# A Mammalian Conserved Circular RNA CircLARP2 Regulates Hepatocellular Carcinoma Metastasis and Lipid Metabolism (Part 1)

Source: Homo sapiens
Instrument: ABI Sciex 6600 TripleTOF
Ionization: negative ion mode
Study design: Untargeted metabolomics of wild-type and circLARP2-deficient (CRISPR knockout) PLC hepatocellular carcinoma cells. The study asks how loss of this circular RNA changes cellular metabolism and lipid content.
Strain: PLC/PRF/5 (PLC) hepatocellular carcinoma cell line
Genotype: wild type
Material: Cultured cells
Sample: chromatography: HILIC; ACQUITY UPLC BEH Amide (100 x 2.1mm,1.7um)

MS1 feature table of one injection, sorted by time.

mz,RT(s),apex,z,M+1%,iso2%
600.2923,199,1.8e5,1,32,-
662.2631,199,9.8e4,1,31,-
340.2872,209,2.6e5,1,27,-
377.2745,219,1.4e5,1,21,-
533.2939,227,7.2e5,1,32,5
601.2817,227,1.9e5,1,28,-
550.2844,227,1.4e5,1,27,-
372.3133,227,1.4e5,1,24,-
663.2523,227,1.3e5,1,39,-
669.2699,227,1.0e5,-,-,-
731.2402,227,1.0e5,-,-,-
595.2645,229,1.6e5,1,44,-
413.2859,232,3.2e5,1,28,-
462.3281,235,9.7e4,-,-,-
596.3956,240,1.4e5,1,42,-
451.3116,247,1.3e5,1,26,-
436.8793,248,1.5e5,-,-,-
556.8838,248,1.2e5,-,-,-
403.3079,255,2.0e5,-,-,-
393.2791,257,4.2e5,1,22,32
663.4155,257,1.6e5,1,49,-
799.3906,257,1.3e5,1,47,-
384.1624,257,1.2e5,1,26,-
374.1335,257,1.1e5,-,-,-
385.1921,258,5.8e5,1,25,-
453.1799,258,2.9e5,1,19,-
521.1673,258,2.8e5,1,19,-
231.9321,258,2.7e5,1,13,-
515.1502,258,2.0e5,-,-,-
595.4274,258,1.8e5,1,32,-
731.4033,258,1.6e5,1,42,-
533.4568,258,1.6e5,1,33,-
601.4447,258,1.4e5,1,30,-
657.1427,258,1.3e5,-,-,-
651.1259,258,1.2e5,-,-,-
669.4320,258,1.1e5,1,40,-
459.1973,258,1.0e5,-,-,-
527.1844,258,1.0e5,1,27,-
355.1594,259,6.5e5,1,17,-
323.2215,259,3.5e5,1,22,7
